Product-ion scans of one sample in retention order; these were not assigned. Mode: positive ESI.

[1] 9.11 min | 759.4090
strong (>30%): 401.2084
medium (5-30%): 241.0626 245.0936 701.3572
weak (<5%): 184.0736 189.0301 283.2618 301.1557 315.1360 371.1947 416.1786 419.1753 459.2102 645.2944

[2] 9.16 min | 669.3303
strong (>30%): 613.2333
medium (5-30%): 369.1684 385.1730 557.1577
weak (<5%): 229.0902

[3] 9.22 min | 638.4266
strong (>30%): 353.1878 354.1911 582.2852
medium (5-30%): 165.0310 241.0626 297.1251 298.1285 525.2205 526.2231 581.2814
weak (<5%): 184.0731 242.0658 526.1572 582.2001

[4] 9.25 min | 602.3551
strong (>30%): 384.1768 602.3477
medium (5-30%): 166.0248
weak (<5%): 219.1440 241.1457 517.0781 542.2416 543.5491 545.4540 583.6835 584.4781 585.4398 592.7946 593.6511

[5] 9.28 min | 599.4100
strong (>30%): 219.1742 220.1776 221.1808
medium (5-30%): 133.0857 177.1116 543.1902
weak (<5%): 93.9912 127.1447 203.9970 285.7621 300.1047 313.1182 531.0377 536.1255

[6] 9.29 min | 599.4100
strong (>30%): 219.1185 220.1181 221.1227 581.5198 582.3459
medium (5-30%): 526.2875
weak (<5%): 203.1479 204.0507 371.2318 524.5697 525.4055 541.2360 543.1836 580.5162

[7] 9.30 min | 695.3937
strong (>30%): 581.2780 637.3404
medium (5-30%): 184.0730 353.1878 695.3864
weak (<5%): 134.0711 145.9605 177.8161 273.1690 495.1412 525.2211 595.1648 642.7916 652.3599

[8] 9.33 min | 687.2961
strong (>30%): 387.1486 575.1722 631.2347
medium (5-30%): 198.9921 331.0861 519.1098 687.2973
weak (<5%): 147.1168 189.0312 189.1639 239.0467 245.0939 275.0234

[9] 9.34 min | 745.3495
strong (>30%): 701.4694 702.5260 727.5286 728.6115
medium (5-30%): 602.3117 659.8633 663.0831 677.2119 684.8188 685.4835 687.4113 688.5726 689.5673 726.5024

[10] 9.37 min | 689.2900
strong (>30%): 389.1461 577.1708 633.2336
medium (5-30%): 198.9921 200.9890 331.0862 333.0831 387.1488 388.1520 521.1075 575.1733 576.1755 632.2379 689.2961

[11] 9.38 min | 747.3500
strong (>30%): 687.3932 688.7895 704.5544 728.5211 729.5740 730.3708
medium (5-30%): 184.2022 662.1733 665.3754 686.6130 703.5820 712.3828 720.5166 739.6729

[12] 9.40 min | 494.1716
strong (>30%): 445.0786
medium (5-30%): 439.1629 475.4435 476.5607 477.3814
weak (<5%): 211.0790 283.1250 369.3830 395.1187 434.9052 436.0120 436.9445 451.2732 459.5557

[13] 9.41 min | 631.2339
strong (>30%): 331.0859 575.1720
medium (5-30%): 198.9921 239.0466 387.1485 519.1097 631.2346
weak (<5%): 189.0311 245.0937 275.0236 463.0480

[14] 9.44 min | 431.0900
strong (>30%): 343.0152 361.0258
medium (5-30%): 147.0655 149.0447 151.0415 326.9843 341.0175 342.0180 359.0287 360.0289 431.0855
weak (<5%): 149.0623 150.0437 225.0431

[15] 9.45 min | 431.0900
strong (>30%): 342.9702
medium (5-30%): 340.9929 342.0014 360.9712
weak (<5%): 343.7256 358.9637 360.0087

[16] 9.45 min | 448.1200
strong (>30%): 343.0163 344.0150 362.0267
medium (5-30%): 147.0656 149.0445 149.0629 150.0439 151.0409 327.9836 340.9914 342.0200 360.0295 361.0246
weak (<5%): 325.9593

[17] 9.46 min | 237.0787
strong (>30%): 104.0163 219.1775
medium (5-30%): 97.0868 130.0204 141.1731 149.1725 177.0513 193.1025 218.1758 237.0760
weak (<5%): 81.0760 122.9906 195.1443 195.8905

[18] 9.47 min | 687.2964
strong (>30%): 387.1486 575.1721 631.2346
medium (5-30%): 198.9921 331.0862 519.1096 687.2972
weak (<5%): 147.1168 189.1642 239.0466 245.0936 275.0234

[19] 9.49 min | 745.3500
strong (>30%): 685.3983 727.5436 728.5703
medium (5-30%): 479.8288 661.0390 671.1713 684.6813 686.5004 687.2819 701.4825 702.6010 709.2593 715.0864 726.6508

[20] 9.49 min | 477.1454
strong (>30%): 459.2037 460.4687
medium (5-30%): 267.2025 283.2657 359.1052 392.2877 417.1614 419.1293 420.3113 441.5204 444.2092 445.3667
weak (<5%): 301.1551 435.2637

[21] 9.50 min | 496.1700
strong (>30%): 440.2107 478.4384 479.4008
medium (5-30%): 283.3072 411.7439 436.1905 437.0515 438.1652 439.1499 441.2257 453.2201 460.0244 461.3773 465.7520

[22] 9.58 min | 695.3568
strong (>30%): 183.9949 695.3532
medium (5-30%): 457.2549 610.0803 621.2586 635.2424 637.1696 651.1506 677.4709
weak (<5%): 364.9737 577.2065 633.0745 659.2271 678.5447

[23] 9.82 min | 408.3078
strong (>30%): 248.1623 249.1652 250.1780 266.1724 267.1758
medium (5-30%): 94.0260 136.0731 150.0890 164.1044 178.1202 206.1509 221.1749 268.1783 390.2964

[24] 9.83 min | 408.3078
strong (>30%): 221.1362 249.1560 250.1306 266.1443 362.2426
medium (5-30%): 220.1464 222.1479 248.1521 267.1206 334.2684 390.3223 391.2980 406.2740
weak (<5%): 294.1169

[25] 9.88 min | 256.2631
strong (>30%): 256.2614
medium (5-30%): 102.0756 214.9323 238.0846 239.1951
weak (<5%): 169.1712 172.1411 196.0620 196.9264 200.2466 214.0300 220.8244 224.2853 226.2679

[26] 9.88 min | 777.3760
strong (>30%): 419.1742
medium (5-30%): 241.0624 245.0933 288.7765 574.1244 719.3270
weak (<5%): 98.1378 113.0646 402.4022 487.0703 534.4947 574.7529

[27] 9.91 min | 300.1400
strong (>30%): 300.1444
medium (5-30%): 255.2318
weak (<5%): 90.0909

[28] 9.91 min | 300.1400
strong (>30%): 255.2336
medium (5-30%): 283.2194
weak (<5%): 199.0857 239.2018 240.9288 283.8666

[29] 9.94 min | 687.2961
strong (>30%): 387.1487 575.1725 631.2350
medium (5-30%): 198.9922 331.0863 519.1101 576.1759 632.2400 687.2976
weak (<5%): 147.1169 239.0467 245.0939 275.0234 388.1522

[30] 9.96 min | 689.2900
strong (>30%): 389.1461 577.1709 633.2336
medium (5-30%): 198.9921 200.9891 332.0891 333.0831 387.1487 388.1520 521.1072 575.1731 576.1756 632.2380 689.2963

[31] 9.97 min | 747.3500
strong (>30%): 688.2923 689.2695
medium (5-30%): 687.3220
weak (<5%): 690.0054 716.8260

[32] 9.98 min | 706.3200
strong (>30%): 389.1458 577.1714 633.2322 689.2976
medium (5-30%): 142.0246 184.0733 286.2349 333.0842 343.9169 357.9020 446.3111 475.5640 521.1044 591.6088

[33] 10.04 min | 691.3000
strong (>30%): 389.1461 390.1490 578.1734 579.1756 634.2358 635.2390 691.3056
medium (5-30%): 200.9890 333.0831 334.0865 391.1518 522.1105 577.1710 633.2321

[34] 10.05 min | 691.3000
strong (>30%): 634.3463 635.1671
medium (5-30%): 633.6478
weak (<5%): 389.1481 390.1506 577.1490 578.1703 579.1631

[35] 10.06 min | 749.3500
strong (>30%): 689.2422 690.2719
medium (5-30%): 691.3557
weak (<5%): 560.4458 687.3317

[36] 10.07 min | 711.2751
strong (>30%): 710.3881 711.2722

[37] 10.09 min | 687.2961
strong (>30%): 387.1485 575.1719 631.2343
medium (5-30%): 198.9921 331.0860 519.1094 687.2971
weak (<5%): 147.1167 189.1638 239.0466 245.0938 275.0237

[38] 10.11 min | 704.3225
strong (>30%): 387.1489 575.1740 631.2329 687.2993
medium (5-30%): 150.0377 184.0732 194.2029 197.0929 331.0866 388.2783 407.1648 525.0046 620.7809 656.6799

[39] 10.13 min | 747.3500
strong (>30%): 688.4167 689.3040
medium (5-30%): 687.4114
weak (<5%): 469.4575 631.3622 644.1957 662.1089 690.1074 695.4807 707.0310 729.6028 730.5794 747.3574

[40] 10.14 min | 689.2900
strong (>30%): 389.1461 577.1710 633.2336
medium (5-30%): 198.9921 200.9890 333.0832 387.1487 388.1519 521.1074 575.1740 576.1754 632.2379 689.2966
weak (<5%): 331.0860

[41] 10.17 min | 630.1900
strong (>30%): 223.0766 371.1632 373.2005 447.1296 595.2315 612.2540
medium (5-30%): 207.2132 224.9828 225.8389 304.0460 372.1572 445.0836 446.2821 613.1701

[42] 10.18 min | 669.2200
strong (>30%): 369.1822 557.2059 613.2683
medium (5-30%): 181.0259 283.1092 313.1197
weak (<5%): 195.0429 245.0928 261.8600 383.2013 519.4611 550.5651 620.7316 631.7991

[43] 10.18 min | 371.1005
strong (>30%): 266.9989 285.0095 355.0700
medium (5-30%): 149.0447 281.0510 299.0611
weak (<5%): 91.0570 147.0652 151.0422 268.9783 283.0490 310.3094 339.0388

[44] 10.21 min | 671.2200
strong (>30%): 614.2097 615.3563
medium (5-30%): 405.2779 449.1708 523.2291 536.7982 539.3348 557.1466 558.3380 586.1682 587.1148 590.3380 653.6319 654.6443

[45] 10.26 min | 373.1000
strong (>30%): 268.9961 287.0064 357.0673
medium (5-30%): 266.9987 267.9987 283.0481 285.0093 286.0098
weak (<5%): 149.0454 186.0585 202.8708 270.9742 301.0563 341.0388

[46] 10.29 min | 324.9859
strong (>30%): 114.1065 307.1457 308.3818
medium (5-30%): 113.1446 205.2612 251.0917 265.1614 269.2679 279.1300 283.3125 283.9465 288.9400 293.2143 306.2944

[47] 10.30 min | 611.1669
strong (>30%): 355.0045 356.0597
medium (5-30%): 281.2229 341.0410 371.0539 495.3083 508.1769 525.8606 551.2217 552.9532 555.1861 568.0710 593.1129 594.3061

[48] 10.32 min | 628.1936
strong (>30%): 223.0500 371.1609 592.9619
medium (5-30%): 207.0389 241.0555 355.1865 389.1162 445.1888 611.3975
weak (<5%): 149.0947 284.9198 373.1656 593.5898 610.5018

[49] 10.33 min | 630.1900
strong (>30%): 223.0962 355.0601 371.2133 373.1230 595.0941 610.9669
medium (5-30%): 227.0823 241.0963 296.8854 355.9516 372.3080 395.3481 447.2704 574.3240

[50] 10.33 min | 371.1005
strong (>30%): 266.9986 285.0093 355.0696
medium (5-30%): 149.0446 281.0505 299.0608
weak (<5%): 144.9844 183.8332 223.0658 268.9779 294.9277 310.9588 324.9742 339.0391

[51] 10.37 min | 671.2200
strong (>30%): 613.1013 614.3060 615.4559
medium (5-30%): 283.1531 449.1239 500.5014 511.5377 559.3299 586.2567 633.2335 635.1174 635.9760 653.5386 654.4333

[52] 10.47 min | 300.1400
strong (>30%): 282.1928 283.1648
medium (5-30%): 97.0694 237.7560 239.9959 241.0677 245.1553 246.2128 250.0594 254.1676 255.1079 268.2941 272.8377 285.1523

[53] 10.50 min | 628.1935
strong (>30%): 415.3005 543.1299 610.4655 611.5684
medium (5-30%): 371.2114 383.3820 500.6779 529.9920 568.1313 569.0865 570.1749 584.3412 592.5939 619.7233

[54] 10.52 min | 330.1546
strong (>30%): 330.1548
medium (5-30%): 145.1042 186.0579
weak (<5%): 258.0976 268.2641

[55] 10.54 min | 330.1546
strong (>30%): 186.1008 270.2286 312.3378
medium (5-30%): 145.1805 163.2063 237.2517 245.1074 253.1493 255.1673 256.2456 271.3013 272.2071 311.2830 313.2589

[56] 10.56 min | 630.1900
strong (>30%): 377.3016 545.1137 570.1327 572.2748 586.8156 594.4103 612.1387 613.5042
medium (5-30%): 378.2719 487.4501 571.1750 573.1119 585.9186 612.8903

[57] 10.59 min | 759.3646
strong (>30%): 701.3339
medium (5-30%): 702.3401 710.1028 726.3571 727.4056
weak (<5%): 219.1460 665.7227 674.2222 683.4912 691.3211 699.1786 703.3663 724.1649 741.5458

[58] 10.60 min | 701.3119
strong (>30%): 387.1484 561.1561 589.1874 617.2194 645.2504 701.3124
medium (5-30%): 198.9921 245.0936 331.0859 401.2085 505.0942 533.1256 673.2816
weak (<5%): 241.0625

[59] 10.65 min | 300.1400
strong (>30%): 282.2797 283.3199
medium (5-30%): 94.0868 215.1489 216.0855 237.9920 240.0614 240.9536 242.0285 243.0239 255.2270 257.1747 267.2878 284.1344

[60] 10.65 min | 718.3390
strong (>30%): 184.0732 191.1428
medium (5-30%): 135.0804 149.0965 163.1485 192.1464
weak (<5%): 150.0998 162.1532 164.1503 185.0786 326.3616 639.1374 644.0781 687.7117

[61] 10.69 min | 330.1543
strong (>30%): 88.0966 298.3050
medium (5-30%): 120.1324 297.3420
weak (<5%): 186.0414 270.2485 272.1420 298.9314 312.3277

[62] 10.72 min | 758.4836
strong (>30%): 357.1644 457.2163 458.2199 726.3433
medium (5-30%): 184.0738 269.0588 287.0863 301.1022 358.1671 425.1910 426.1970 669.2755 670.2793 725.3386

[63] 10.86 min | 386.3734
strong (>30%): 257.1371 326.1048 350.3532 351.2884 368.2657 369.4128
medium (5-30%): 256.1429 269.0637 325.2890 327.1021 331.2077 342.3304 344.0915 382.4092

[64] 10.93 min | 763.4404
strong (>30%): 763.4366
weak (<5%): 145.8322 165.9993 184.0735 210.8587 234.0774 250.0282 274.9947 358.4447 371.1590 445.9473 542.1473 693.7792 748.4720

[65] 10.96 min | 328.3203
strong (>30%): 100.1097 255.2377 328.3248
medium (5-30%): 311.3475

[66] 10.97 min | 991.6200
strong (>30%): 765.2886 821.4169 877.6218 933.7524 935.6769
medium (5-30%): 659.3990 672.7495 709.2850 715.5334 797.8804 933.1219 934.6485 955.0846 973.5557

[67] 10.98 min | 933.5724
strong (>30%): 219.1742 312.1592 368.2217 441.1769 497.2391 547.2188 603.2814 659.3436
medium (5-30%): 163.1116 270.1490 326.2117 455.2288 709.3240 765.3853

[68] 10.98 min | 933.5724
strong (>30%): 877.4667
medium (5-30%): 659.3122 715.4109 821.4327
weak (<5%): 368.1807 497.3422 765.3900 878.1994

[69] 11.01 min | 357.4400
strong (>30%): 357.4391
medium (5-30%): 356.4328
weak (<5%): 356.3506 357.1462 357.3083 357.3292 357.3499 357.3677 357.6755

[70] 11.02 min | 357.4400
strong (>30%): 283.3033 310.3649 311.2963 339.2630
medium (5-30%): 133.1642 245.2848 255.2551 269.0889 296.9544 301.2126 315.0270

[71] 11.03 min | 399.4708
strong (>30%): 299.1393 358.3892
medium (5-30%): 199.1513 255.1982 376.4661 381.3324
weak (<5%): 283.0489 300.1919 311.2961 341.2993 343.2135 353.3536 359.1560 382.3990

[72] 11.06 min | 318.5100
strong (>30%): 95.1339 111.1062 127.1636 143.1843
medium (5-30%): 92.0969 105.1403 110.0828 112.1203 124.1428 191.2343 207.2082 232.1063 284.3244 300.2662

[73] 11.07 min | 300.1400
strong (>30%): 300.1444
medium (5-30%): 225.0963 243.0491 245.0614 258.1134 283.2609
weak (<5%): 127.0773 157.0485 193.2265 204.0682 238.1881 253.9510 255.2479 258.9465

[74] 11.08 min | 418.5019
strong (>30%): 358.4448
medium (5-30%): 357.4346 376.4556 377.4589
weak (<5%): 98.9751 120.0806 180.1018

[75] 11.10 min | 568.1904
strong (>30%): 223.0634 237.0793 281.0509 299.0620 355.0695
medium (5-30%): 147.0658 149.0450 266.9995 285.0101 341.0177 371.1004 415.0378
weak (<5%): 326.9678 464.9731

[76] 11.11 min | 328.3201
strong (>30%): 100.1341 255.2621
weak (<5%): 311.3047

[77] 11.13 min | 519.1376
strong (>30%): 149.0447 281.0509 299.0616
medium (5-30%): 147.0654 221.0839 223.0643 326.9649 341.0181 344.9764 415.0370
weak (<5%): 179.1075 225.0426 359.0296 421.8572

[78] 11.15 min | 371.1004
strong (>30%): 266.9988 285.0095 355.0699
medium (5-30%): 149.0447 281.0509 299.0615
weak (<5%): 91.0568 223.0634 268.9784 339.0383

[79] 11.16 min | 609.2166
strong (>30%): 323.2259 324.2291
medium (5-30%): 325.2330 341.2357 342.2400
weak (<5%): 109.8652 176.0618 183.8205 253.1359 292.8761 373.6945 392.9899 402.4883 480.2394

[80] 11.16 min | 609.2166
strong (>30%): 323.2065 324.2351
medium (5-30%): 325.2861 342.3316 591.4725
weak (<5%): 341.1670 343.1787 524.2007 549.3026 551.0999 552.1914 571.1684 572.9638 592.4692

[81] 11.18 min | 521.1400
strong (>30%): 283.0307 505.1310
medium (5-30%): 281.0384 282.0280 298.8949 301.1358 504.5238
weak (<5%): 221.1285 300.0810 343.1201 417.1685 503.1258 505.8117

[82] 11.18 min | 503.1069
strong (>30%): 147.0657 149.0448 281.0511 299.0618 326.9659 415.0367
medium (5-30%): 221.0843 341.0178 344.9765 359.0283
weak (<5%): 167.0553 239.0951 324.9861 399.0042

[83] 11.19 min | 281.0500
strong (>30%): 206.1879 207.0230 245.1557 263.1062
medium (5-30%): 107.0394 148.8651 151.0240 163.0967 193.1509 221.2698 223.2376 236.1440 265.1667 267.0705

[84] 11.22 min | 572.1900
strong (>30%): 523.1213
medium (5-30%): 373.0913 374.1167 375.1640 522.2332
weak (<5%): 299.1288 371.2852 372.1050 507.1892 521.1744 524.1072 554.8462

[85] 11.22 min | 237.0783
strong (>30%): 104.0781 195.1321 219.2245
medium (5-30%): 105.0406 160.0983 171.1950 177.2266 194.1404 220.0442
weak (<5%): 124.9661 145.1537 175.1902 188.1010 202.2349

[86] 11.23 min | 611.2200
strong (>30%): 327.3289
medium (5-30%): 312.3438 326.2769 356.2758 525.9070 553.6215 555.4770 567.6866 582.7759 592.4416 593.5736 594.3337
weak (<5%): 520.0451 578.3326

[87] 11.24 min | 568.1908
strong (>30%): 223.0636 237.0791 281.0507 355.0700
medium (5-30%): 149.0450 266.9980 285.0095 299.0622 326.9588 341.0154 359.0297 371.0989 415.0365 501.0404

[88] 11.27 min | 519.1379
strong (>30%): 149.0447 281.0508 299.0619
medium (5-30%): 147.0654 221.0850 326.9654 341.0180 344.9763 415.0366
weak (<5%): 167.0552 223.0613 225.0453 382.7324 430.9601

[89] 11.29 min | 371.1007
strong (>30%): 266.9987 285.0094 355.0697
medium (5-30%): 149.0448 281.0508
weak (<5%): 218.9619 221.9288 268.9775 285.2336 299.0629 339.0393

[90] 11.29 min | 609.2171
strong (>30%): 323.2256 324.2292
medium (5-30%): 245.1055 325.2328 341.2347 342.2399 416.9933
weak (<5%): 114.1109 170.7943 303.2243 576.5112 595.1487

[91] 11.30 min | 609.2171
strong (>30%): 323.1921 324.1952
medium (5-30%): 325.2009 342.2840 524.1778 591.4388
weak (<5%): 341.3658 463.3352 515.3176 525.1049 551.3266 590.6727 592.3869 596.3887

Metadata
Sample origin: Homo sapiens
Acquired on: LTQ Velos ETD
Study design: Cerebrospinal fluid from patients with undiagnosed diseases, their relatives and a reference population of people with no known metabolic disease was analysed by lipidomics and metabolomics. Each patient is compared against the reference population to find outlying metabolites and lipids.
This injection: clinical group: reference population, no known metabolic disease; method: LC-MS/MS lipidomics, positive mode; material: cerebrospinal fluid
Data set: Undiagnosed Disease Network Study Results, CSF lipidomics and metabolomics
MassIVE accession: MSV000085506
